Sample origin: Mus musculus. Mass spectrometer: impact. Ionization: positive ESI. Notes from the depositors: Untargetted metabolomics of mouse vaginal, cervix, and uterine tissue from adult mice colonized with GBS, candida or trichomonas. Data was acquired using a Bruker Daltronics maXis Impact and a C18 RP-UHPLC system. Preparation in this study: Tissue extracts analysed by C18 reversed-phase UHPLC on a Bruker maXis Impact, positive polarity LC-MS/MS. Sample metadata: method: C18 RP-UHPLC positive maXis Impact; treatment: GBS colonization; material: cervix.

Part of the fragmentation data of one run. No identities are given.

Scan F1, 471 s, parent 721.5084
data = [(184.0728, 95), (373.2140, 5), (519.2629, 10), (721.5054, 100)]

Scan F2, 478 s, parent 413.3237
data = [(163.0146, 3), (311.2941, 31), (312.2993, 7), (339.2188, 5), (357.2308, 3), (413.3227, 100)]

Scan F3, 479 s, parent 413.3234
data = [(311.2950, 31), (312.2963, 7), (413.3234, 100)]

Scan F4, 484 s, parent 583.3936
data = [(184.0731, 5), (389.2496, 5), (519.2634, 4), (581.3227, 4), (583.3951, 100)]

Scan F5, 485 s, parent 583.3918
data = [(581.3723, 4), (583.3949, 100)]

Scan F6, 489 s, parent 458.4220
data = [(184.8898, 8), (339.3249, 100), (340.3270, 31), (341.3263, 5), (458.4179, 15)]

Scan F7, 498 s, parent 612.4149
data = [(184.0699, 6), (447.2973, 4), (612.4142, 100)]

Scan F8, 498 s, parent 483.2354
data = [(142.9387, 60), (144.9354, 5), (480.5533, 16), (481.5680, 7), (483.2344, 100)]

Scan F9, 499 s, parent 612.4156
data = [(184.0693, 3), (483.2448, 3), (612.4138, 100)]

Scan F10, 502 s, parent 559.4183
data = [(184.8880, 4), (301.2064, 4), (341.2425, 3), (357.0671, 3), (557.7047, 3), (559.4188, 100)]

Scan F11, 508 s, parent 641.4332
data = [(184.0735, 14), (283.2683, 7), (638.3995, 6), (639.4002, 14), (641.4333, 100)]

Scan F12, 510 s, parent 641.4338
data = [(184.0735, 7), (639.3986, 5), (641.4350, 100)]

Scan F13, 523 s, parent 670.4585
data = [(184.0693, 5), (197.9755, 3), (311.2902, 3), (622.0244, 12), (623.0358, 4), (670.4596, 100)]

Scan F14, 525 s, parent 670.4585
data = [(184.0737, 6), (226.9532, 3), (311.2904, 3), (312.2964, 2), (622.0250, 8), (623.0369, 4), (670.4575, 100)]

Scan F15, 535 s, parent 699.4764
data = [(90.9792, 13), (158.9628, 7), (184.0745, 19), (226.9489, 34), (311.2956, 35), (312.2994, 16), (577.5222, 8), (603.5352, 6), (605.5439, 5), (696.6570, 9), (697.6566, 8), (699.4796, 100)]

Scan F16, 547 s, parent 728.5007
data = [(158.9630, 7), (184.0725, 74), (185.0735, 4), (226.9478, 8), (252.8757, 15), (253.8723, 6), (320.8656, 13), (339.2883, 6), (388.8492, 8), (605.5499, 6), (627.5109, 5), (725.4870, 6), (725.7912, 4), (728.5023, 100)]

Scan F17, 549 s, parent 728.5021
data = [(184.0718, 30), (226.9504, 9), (252.8756, 3), (320.8634, 5), (388.8582, 5), (447.2946, 5), (456.8390, 6), (605.5428, 3), (627.5392, 3), (725.5048, 4), (726.4988, 3), (728.4991, 100)]

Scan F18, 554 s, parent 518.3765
data = [(158.9644, 9), (184.8880, 19), (226.9512, 9), (305.1291, 29), (361.1926, 100), (362.1969, 16), (417.2531, 35), (418.2564, 18), (451.3729, 23), (473.3193, 22)]

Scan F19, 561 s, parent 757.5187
data = [(146.9821, 4), (158.9613, 3), (184.0725, 100), (185.0758, 5), (216.9191, 7), (226.9512, 14), (294.9415, 3), (757.5201, 57)]

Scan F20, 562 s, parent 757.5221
data = [(146.9847, 4), (184.0728, 100), (185.0724, 4), (216.9180, 5), (226.9500, 19), (697.4728, 3), (757.5206, 80)]

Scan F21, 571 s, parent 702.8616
data = [(158.9629, 15), (184.0725, 24), (223.0640, 11), (226.9509, 100), (265.9592, 6), (294.9349, 5), (299.0592, 9), (320.8655, 4), (355.0703, 13), (356.0719, 4), (359.0318, 7), (362.9248, 17), (430.9085, 8), (605.5573, 6)]

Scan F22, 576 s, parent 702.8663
data = [(90.9779, 9), (158.9624, 20), (184.0717, 19), (216.9200, 5), (226.9507, 100), (227.9521, 4), (294.9369, 7), (362.9232, 13), (430.9141, 6), (603.5396, 5)]

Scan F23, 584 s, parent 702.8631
data = [(90.9768, 10), (158.9637, 27), (226.9520, 100), (227.9537, 6), (265.9619, 9), (294.9309, 10), (362.9297, 12), (363.9322, 5), (430.9071, 6), (659.4277, 6)]

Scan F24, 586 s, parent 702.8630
data = [(90.9778, 7), (129.9877, 4), (158.9638, 14), (184.0726, 6), (216.9236, 5), (226.9506, 100), (227.9561, 10), (252.8744, 7), (294.9400, 7), (320.8625, 4), (362.9261, 13), (430.9123, 11), (605.5544, 4)]

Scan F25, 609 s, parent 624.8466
data = [(477.9862, 3), (540.0067, 11), (558.0177, 3), (622.0286, 100), (623.0328, 17)]

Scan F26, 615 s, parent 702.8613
data = [(90.9777, 9), (129.9872, 7), (158.9638, 18), (226.9511, 100), (227.9534, 3), (265.9618, 6), (294.9400, 6), (362.9218, 14), (430.9086, 5), (699.9854, 3)]

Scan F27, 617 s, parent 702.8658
data = [(90.9776, 6), (158.9636, 39), (197.9732, 3), (226.9502, 100), (227.9548, 7), (265.9590, 8), (294.9369, 9), (362.9236, 24), (430.9109, 7), (699.4927, 5)]

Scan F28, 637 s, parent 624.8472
data = [(226.9506, 4), (477.9893, 3), (540.0044, 11), (622.0287, 100), (623.0308, 16)]

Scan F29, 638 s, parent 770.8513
data = [(90.9771, 6), (158.9635, 24), (216.9219, 5), (226.9512, 100), (265.9630, 11), (294.9370, 6), (362.9249, 21), (430.9122, 10), (498.9050, 3)]

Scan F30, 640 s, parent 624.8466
data = [(216.9227, 3), (226.9502, 5), (477.9889, 3), (540.0052, 11), (558.0145, 4), (622.0284, 100), (623.0327, 17)]
